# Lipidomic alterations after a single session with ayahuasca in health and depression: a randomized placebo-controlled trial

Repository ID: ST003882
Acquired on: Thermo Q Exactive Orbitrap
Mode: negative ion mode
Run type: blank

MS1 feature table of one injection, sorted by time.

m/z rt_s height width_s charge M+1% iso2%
413.291 708 2.4e5 6 - - -
467.206 709 3.1e5 6 - - -
435.224 709 3.0e5 9 - - -
151.076 709 2.4e5 38 - - -
194.989 709 2.1e5 9 - - -
141.062 709 2.1e5 16 - - -
509.353 710 3.8e5 19 - - -
422.302 710 3.7e5 82 - - -
200.174 710 3.7e5 96 - - -
213.016 710 3.7e5 115 - - -
271.155 710 3.6e5 99 - - -
461.276 710 3.1e5 38 - - -
668.603 710 3.0e5 4 - - -
381.169 710 2.9e5 10 - - -
409.405 710 2.8e5 26 - - -
400.998 710 2.5e5 15 - - -
509.253 710 2.5e5 14 - - -
369.265 710 2.4e5 11 - - -
325.142 710 2.4e5 9 - - -
269.103 710 2.3e5 6 - - -
533.296 710 2.3e5 4 - - -
413.327 710 2.2e5 4 - - -
306.027 710 2.2e5 9 - - -
159.979 710 2.0e5 6 - - -
457.245 710 4.3e5 66 - - -
401.254 710 3.2e5 26 - - -
389.290 710 3.0e5 23 - - -
341.306 710 2.7e5 4 - - -
537.489 710 2.7e5 10 - - -
247.119 710 2.1e5 6 - - -
245.139 711 3.7e5 69 - - -
347.208 711 3.3e5 42 - - -
359.244 711 3.1e5 46 - - -
670.574 711 3.0e5 73 - - -
494.225 711 2.8e5 11 - - -
467.374 711 2.4e5 14 - - -
529.301 711 2.1e5 8 - - -
403.270 712 4.3e5 52 - - -
409.332 712 2.9e5 32 - - -
213.077 712 2.6e5 7 - - -
195.103 712 2.4e5 5 - - -
687.572 713 4.3e5 33 - - -
473.281 713 4.2e5 9 - - -
309.205 713 4.0e5 112 - - -
206.995 713 4.0e5 112 - - -
777.615 713 3.6e5 7 - - -
385.260 713 3.5e5 49 - - -
352.213 713 2.7e5 10 - - -
433.281 713 2.2e5 9 - - -
375.239 713 4.2e5 61 - - -
379.198 713 3.5e5 50 - - -
419.265 713 3.3e5 81 - - -
397.332 713 3.2e5 44 - - -
418.216 713 2.8e5 18 - - -
367.285 714 4.2e5 61 - - -
399.239 714 4.0e5 78 - - -
269.176 714 3.8e5 113 - - -
241.071 714 2.8e5 6 - - -
355.176 714 2.6e5 6 - - -
287.995 714 2.1e5 9 - - -
447.224 715 4.2e5 63 - - -
343.212 715 3.7e5 87 - - -
233.103 715 3.0e5 18 - - -
433.244 715 4.3e5 80 - - -
355.285 715 4.1e5 71 - - -
266.152 715 3.7e5 106 - - -
473.239 715 3.7e5 73 - - -
253.144 715 3.5e5 26 - - -
329.197 715 2.8e5 38 - - -
477.234 715 2.8e5 7 - - -
214.109 715 2.5e5 7 - - -
413.291 715 2.4e5 4 - - -
438.198 715 2.3e5 5 - - -
499.291 715 2.2e5 5 - - -
294.179 716 4.2e5 101 - - -
211.134 716 4.0e5 78 - - -
423.179 716 3.8e5 34 - - -
377.218 716 3.7e5 46 - - -
338.240 716 3.4e5 75 - - -
489.191 716 3.4e5 21 - - -
383.317 716 2.6e5 13 - - -
371.280 716 2.2e5 6 - - -
417.249 717 3.9e5 71 - - -
276.959 717 3.3e5 34 - - -
349.142 717 2.6e5 23 - - -
117.056 717 2.3e5 10 - - -
451.379 717 1.9e5 8 - - -
520.971 717 1.9e5 7 - - -
155.108 718 4.2e5 69 - - -
489.271 718 4.1e5 79 - - -
311.223 718 3.5e5 91 - - -
227.054 718 3.2e5 23 - - -
477.270 718 3.1e5 51 - - -
281.174 718 2.9e5 13 - - -
517.264 718 2.1e5 6 - - -
377.182 718 2.0e5 9 - - -
270.252 718 4.4e5 66 - - -
269.140 718 3.9e5 74 - - -
311.150 718 2.9e5 3 - - -
351.252 718 2.5e5 12 - - -
247.192 718 2.1e5 10 - - -
415.271 718 2.1e5 11 - - -
247.119 718 2.0e5 10 - - -
373.223 719 3.7e5 102 - - -
257.240 719 3.0e5 52 - - -
405.213 720 4.2e5 53 - - -
287.187 720 4.1e5 80 - - -
153.092 720 3.7e5 105 - - -
325.142 720 2.6e5 5 - - -
391.234 720 2.5e5 21 - - -
385.187 720 4.3e5 81 - - -
139.077 720 3.7e5 93 - - -
231.087 720 3.3e5 51 - - -
385.223 720 3.3e5 45 - - -
371.244 720 2.8e5 19 - - -
367.134 720 1.8e5 6 - - -
475.255 721 4.7e5 65 - - -
311.259 721 3.9e5 56 - - -
217.013 721 3.6e5 23 - - -
409.405 721 2.8e5 14 - - -
501.307 721 2.7e5 18 - - -
313.275 721 2.6e5 4 - - -
132.923 721 2.5e5 8 - - -
141.053 721 2.5e5 18 - - -
182.950 721 2.3e5 11 - - -
293.080 721 2.2e5 6 - - -
355.153 721 2.2e5 7 - - -
317.124 721 2.1e5 14 - - -
425.364 721 2.0e5 8 - - -
417.323 722 4.7e5 58 - - -
461.276 722 3.9e5 36 - - -
355.176 722 3.2e5 23 - - -
335.127 722 3.0e5 27 - - -
241.072 722 2.9e5 6 - - -
621.001 722 2.9e5 4 - - -
423.421 722 2.9e5 16 - - -
333.192 723 4.5e5 43 - - -
361.223 723 4.3e5 97 - - -
549.525 723 3.9e5 47 - - -
383.280 723 3.8e5 79 - - -
329.233 723 3.8e5 89 - - -
531.282 723 3.8e5 70 - - -
425.327 723 3.4e5 78 - - -
309.111 723 3.4e5 27 - - -
478.230 723 2.8e5 11 - - -
231.124 723 2.8e5 31 - - -
172.106 723 2.7e5 4 - - -
425.195 723 2.6e5 13 - - -
267.233 723 2.6e5 11 - - -
297.207 723 2.6e5 11 - - -
369.192 723 2.6e5 7 - - -
387.239 723 2.6e5 30 - - -
341.306 723 2.2e5 6 - - -
313.239 723 4.7e5 75 - - -
371.171 723 4.6e5 84 - - -
399.203 723 4.4e5 77 - - -
396.147 723 4.1e5 6 - - -
661.548 723 4.1e5 43 - - -
323.221 723 3.9e5 119 - - -
453.395 723 3.7e5 90 - - -
327.218 723 3.4e5 63 - - -
315.254 723 3.1e5 43 - - -
208.016 723 3.0e5 20 - - -
424.388 723 3.0e5 24 - - -
295.153 723 2.1e5 6 - - -
415.197 724 4.1e5 91 - - -
256.200 724 3.7e5 56 - - -
341.160 724 3.6e5 27 - - -
445.208 724 3.3e5 81 - - -
355.213 724 3.0e5 14 - - -
509.354 724 3.0e5 5 - - -
431.265 724 3.0e5 28 - - -
591.572 724 2.8e5 13 - - -
469.029 724 2.7e5 14 - - -
150.002 724 2.6e5 7 - - -
145.087 724 2.6e5 14 - - -
197.118 724 2.5e5 17 - - -
144.111 724 2.5e5 4 - - -
431.192 724 2.3e5 14 - - -
341.206 724 2.2e5 7 - - -
302.999 725 2.6e5 15 - - -
194.989 725 2.5e5 9 - - -
395.353 725 2.1e5 11 - - -
160.974 725 2.0e5 6 - - -
212.129 725 4.1e5 96 - - -
199.134 725 4.0e5 97 - - -
495.442 725 3.1e5 33 - - -
365.236 725 2.8e5 27 - - -
353.173 725 2.8e5 10 - - -
126.905 725 2.4e5 3 - - -
228.041 725 2.3e5 5 - - -
467.205 725 2.1e5 5 - - -
397.200 725 1.9e5 9 - - -
321.156 726 3.7e5 89 - - -
487.255 726 3.6e5 57 - - -
141.023 726 3.0e5 4 - - -
267.124 726 2.8e5 11 - - -
149.061 726 2.6e5 26 - - -
183.103 727 3.9e5 105 - - -
337.205 727 2.8e5 7 - - -
